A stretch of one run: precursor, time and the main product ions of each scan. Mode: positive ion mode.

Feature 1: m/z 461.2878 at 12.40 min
(107.0859,34)
(137.0976,88)
(149.0968,44)
(164.0839,138)
(165.0911,999)
(166.0952,198)
(177.0904,57)
(203.1057,33)
(205.1249,88)
(401.2634,33)
(414.3457,79)
(461.2888,139)

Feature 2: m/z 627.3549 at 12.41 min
(181.0842,79)
(182.0492,373)
(194.0507,194)
(229.0087,83)
(243.0885,140)
(250.1120,213)
(251.1137,97)
(255.0683,71)
(265.0681,380)
(299.0715,62)
(301.2472,57)
(395.9786,91)
(478.0041,67)
(542.0170,108)
(560.3365,57)
(624.0328,999)
(625.0321,235)
(627.3461,97)

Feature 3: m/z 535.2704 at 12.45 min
(81.0364,30)
(109.1053,33)
(145.1003,33)
(166.9659,30)
(190.9995,38)
(299.0598,36)
(435.2243,35)
(435.2548,69)
(447.2245,45)
(463.2884,35)
(464.2849,36)
(507.2811,131)
(508.2506,39)
(508.2821,49)
(509.2433,39)
(509.2773,62)
(510.2849,34)
(535.2700,999)

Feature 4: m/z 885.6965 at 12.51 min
(454.3401,999)
(455.3476,287)
(456.3426,49)
(885.6864,107)

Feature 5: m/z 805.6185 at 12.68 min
(125.0204,36)
(184.0731,63)
(405.2970,999)
(406.3008,291)
(407.3037,36)
(423.3075,978)
(424.3114,235)
(425.3134,34)

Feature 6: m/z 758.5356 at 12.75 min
(142.0872,38)
(184.0737,999)
(185.0764,36)
(299.2544,77)
(362.3014,245)
(363.3056,106)

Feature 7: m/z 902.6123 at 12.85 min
(147.1154,39)
(175.0788,31)
(229.1570,56)
(236.0842,33)
(321.2609,57)
(339.2659,124)
(357.2772,95)
(358.2798,34)
(382.2084,32)
(490.2929,32)
(492.3115,999)
(493.3170,234)
(494.3137,48)
(510.3043,42)
(848.5741,43)

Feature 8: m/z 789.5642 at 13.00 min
(147.1173,24)
(182.0528,34)
(184.0720,527)
(185.0791,62)
(295.1522,163)
(362.3020,29)
(381.1904,49)
(397.2723,62)
(398.2710,34)
(403.2794,65)
(405.3391,28)
(415.2788,56)
(416.2683,28)
(771.5543,59)
(773.5478,25)
(786.5963,24)
(787.5357,71)
(789.5640,999)

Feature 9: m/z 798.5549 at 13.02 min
(95.0855,38)
(97.1049,39)
(184.0733,208)
(294.2783,53)
(312.2905,88)
(313.2897,68)
(348.2699,38)
(362.2957,51)
(409.3336,90)
(416.2556,50)
(520.5227,57)
(538.4458,68)
(538.5173,999)
(539.5255,340)
(540.5378,39)
(541.5328,48)
(795.5539,55)
(796.5440,58)

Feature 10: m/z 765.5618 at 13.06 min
(184.0716,133)
(195.1346,58)
(247.1712,87)
(261.1855,81)
(275.1974,55)
(309.2607,248)
(310.2614,63)
(337.2525,165)
(338.2529,84)
(339.2704,82)
(355.2622,457)
(356.2687,138)
(357.2780,999)
(358.2820,302)
(373.2749,98)
(729.5469,185)
(730.5466,99)
(731.5479,54)

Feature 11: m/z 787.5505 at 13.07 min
(184.0281,35)
(184.0734,999)
(185.0766,128)
(787.5491,283)

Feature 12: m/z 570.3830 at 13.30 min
(182.0503,999)
(183.0492,73)
(184.0441,39)
(194.0500,220)
(196.0412,31)
(196.0658,315)
(250.1115,316)
(251.1135,82)
(284.0545,30)
(302.0675,105)
(502.3199,154)
(503.3220,68)
(514.3159,246)
(515.3233,77)
(570.3851,159)

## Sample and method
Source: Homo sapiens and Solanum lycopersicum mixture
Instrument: maXis
This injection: extract: 70/30 methanol/water, SPE Oasis HLB; material: mixture of human serum (NIST SRM 1950), human fecal extracts and tomato seedling extract; serum percent: 25
Study: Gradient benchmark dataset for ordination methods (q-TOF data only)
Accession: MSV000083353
